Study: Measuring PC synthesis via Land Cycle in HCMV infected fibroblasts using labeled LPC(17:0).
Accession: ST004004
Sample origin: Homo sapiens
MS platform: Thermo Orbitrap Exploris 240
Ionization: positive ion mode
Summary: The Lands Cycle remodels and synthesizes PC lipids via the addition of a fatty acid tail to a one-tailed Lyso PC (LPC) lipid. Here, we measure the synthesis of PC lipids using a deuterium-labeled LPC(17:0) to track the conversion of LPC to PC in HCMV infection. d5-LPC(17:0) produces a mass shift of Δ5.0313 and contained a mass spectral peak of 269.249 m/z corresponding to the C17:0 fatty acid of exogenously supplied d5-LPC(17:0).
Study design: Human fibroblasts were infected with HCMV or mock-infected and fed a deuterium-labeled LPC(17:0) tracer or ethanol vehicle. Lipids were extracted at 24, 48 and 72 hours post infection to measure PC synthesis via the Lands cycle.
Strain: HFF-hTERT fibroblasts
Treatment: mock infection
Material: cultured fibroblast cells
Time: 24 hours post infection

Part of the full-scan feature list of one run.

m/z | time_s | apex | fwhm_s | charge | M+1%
724.4889 | 413 | 7.0e5 | 7 | 1 | 38
820.5089 | 413 | 1.8e5 | 9 | - | -
727.0397 | 413 | 1.4e5 | 3 | - | -
918.6065 | 414 | 6.1e5 | 8 | 1 | 75
690.5429 | 414 | 5.4e5 | 8 | - | -
796.5080 | 414 | 5.3e5 | 7 | 1 | 44
804.6106 | 414 | 4.9e5 | 12 | - | -
774.5893 | 414 | 3.7e5 | 4 | - | -
641.5504 | 414 | 1.9e5 | 7 | - | -
450.3576 | 414 | 1.9e5 | 5 | - | -
377.2153 | 414 | 1.8e5 | 6 | - | -
422.2175 | 414 | 1.6e5 | 6 | - | -
834.5859 | 414 | 1.4e5 | 4 | - | -
651.5666 | 415 | 3.5e5 | 5 | - | -
830.5698 | 415 | 3.3e5 | 8 | - | -
833.2414 | 415 | 2.2e5 | 6 | - | -
520.4361 | 415 | 2.1e5 | 12 | - | -
483.2716 | 415 | 1.7e5 | 5 | - | -
510.4878 | 415 | 8.3e5 | 4 | 1 | 33
834.5241 | 415 | 5.5e5 | 9 | - | -
806.4916 | 415 | 4.4e5 | 9 | - | -
532.4697 | 415 | 3.6e5 | 4 | - | -
611.6084 | 415 | 2.9e5 | 3 | - | -
400.1813 | 415 | 2.1e5 | 5 | - | -
861.5442 | 415 | 1.9e5 | 4 | - | -
637.6045 | 415 | 1.6e5 | 2 | - | -
748.0295 | 415 | 1.3e5 | 5 | - | -
693.6133 | 416 | 5.0e5 | 7 | 1 | 43
1271.7976 | 416 | 2.6e5 | 4 | - | -
832.5085 | 416 | 1.8e5 | 6 | - | -
1249.8160 | 416 | 5.1e5 | 5 | 1 | 72
856.5910 | 416 | 3.2e5 | 4 | - | -
579.5343 | 416 | 2.1e5 | 3 | - | -
811.5285 | 417 | 4.2e5 | 11 | - | -
858.5255 | 417 | 3.7e5 | 10 | - | -
778.5337 | 418 | 7.9e5 | 8 | 1 | 40
761.2204 | 418 | 2.5e5 | 9 | - | -
562.4099 | 418 | 1.3e5 | 5 | - | -
900.5649 | 418 | 4.4e5 | 6 | 1 | 56
395.2259 | 418 | 1.8e5 | 8 | - | -
638.6080 | 419 | 7.7e5 | 7 | 1 | 43
810.5265 | 419 | 7.0e5 | 11 | - | -
617.5501 | 419 | 6.4e5 | 7 | - | -
765.6438 | 419 | 5.2e5 | 5 | - | -
714.5063 | 419 | 5.0e5 | 13 | - | -
829.6790 | 419 | 4.8e5 | 7 | - | -
613.5148 | 419 | 3.3e5 | 6 | - | -
621.4069 | 419 | 3.0e5 | 3 | - | -
714.5438 | 419 | 3.0e5 | 6 | - | -
1076.7072 | 419 | 2.5e5 | 4 | - | -
502.4103 | 419 | 2.4e5 | 16 | - | -
385.3465 | 420 | 7.1e5 | 4 | - | -
877.5800 | 420 | 5.7e5 | 6 | - | -
368.3886 | 420 | 4.5e5 | 4 | - | -
741.0542 | 420 | 4.0e5 | 3 | 2 | 67
540.5347 | 420 | 3.5e5 | 3 | - | -
549.4868 | 420 | 2.5e5 | 7 | - | -
1437.1330 | 420 | 1.7e5 | 4 | - | -
774.5045 | 420 | 4.5e5 | 8 | - | -
832.2409 | 420 | 3.4e5 | 13 | - | -
859.5299 | 420 | 2.7e5 | 7 | - | -
563.4274 | 420 | 2.5e5 | 6 | - | -
612.1827 | 420 | 2.3e5 | 8 | - | -
785.5123 | 421 | 5.0e5 | 4 | - | -
744.0469 | 421 | 3.6e5 | 6 | - | -
678.5865 | 421 | 3.0e5 | 6 | - | -
679.5456 | 421 | 2.6e5 | 7 | - | -
899.5621 | 421 | 7.3e5 | 7 | - | -
747.0535 | 421 | 3.8e5 | 6 | - | -
823.6009 | 421 | 3.3e5 | 9 | - | -
896.6136 | 421 | 3.3e5 | 5 | - | -
755.0378 | 422 | 3.7e5 | 6 | - | -
564.5349 | 423 | 3.8e5 | 4 | - | -
677.5827 | 423 | 7.3e5 | 6 | - | -
934.5484 | 423 | 5.0e5 | 2 | - | -
770.5087 | 423 | 4.9e5 | 6 | - | -
694.6348 | 423 | 4.5e5 | 6 | - | -
618.5532 | 423 | 4.3e5 | 11 | - | -
792.6106 | 423 | 3.9e5 | 8 | 1 | 51
824.5437 | 423 | 3.8e5 | 8 | - | -
801.5438 | 423 | 3.4e5 | 8 | - | -
828.5529 | 423 | 3.1e5 | 9 | - | -
816.5052 | 423 | 2.6e5 | 8 | - | -
678.5435 | 424 | 4.3e5 | 12 | - | -
760.2198 | 424 | 4.3e5 | 13 | - | -
797.5819 | 424 | 3.5e5 | 7 | - | -
702.5426 | 424 | 3.4e5 | 13 | - | -
1466.9110 | 425 | 7.9e5 | 3 | 1 | 86
1483.9361 | 425 | 7.0e5 | 2 | 1 | 81
790.5464 | 425 | 4.4e5 | 11 | - | -
799.5300 | 425 | 3.8e5 | 6 | - | -
358.2013 | 426 | 7.5e5 | 64 | - | -
484.2693 | 426 | 5.2e5 | 13 | - | -
748.5113 | 426 | 4.8e5 | 5 | - | -
1449.0697 | 426 | 3.0e5 | 4 | - | -
798.5265 | 426 | 8.4e5 | 14 | - | -
800.5430 | 426 | 5.2e5 | 10 | - | -
209.1173 | 426 | 4.5e5 | 13 | - | -
1490.1145 | 426 | 4.4e5 | 4 | - | -
575.5031 | 427 | 7.8e5 | 7 | 1 | 51
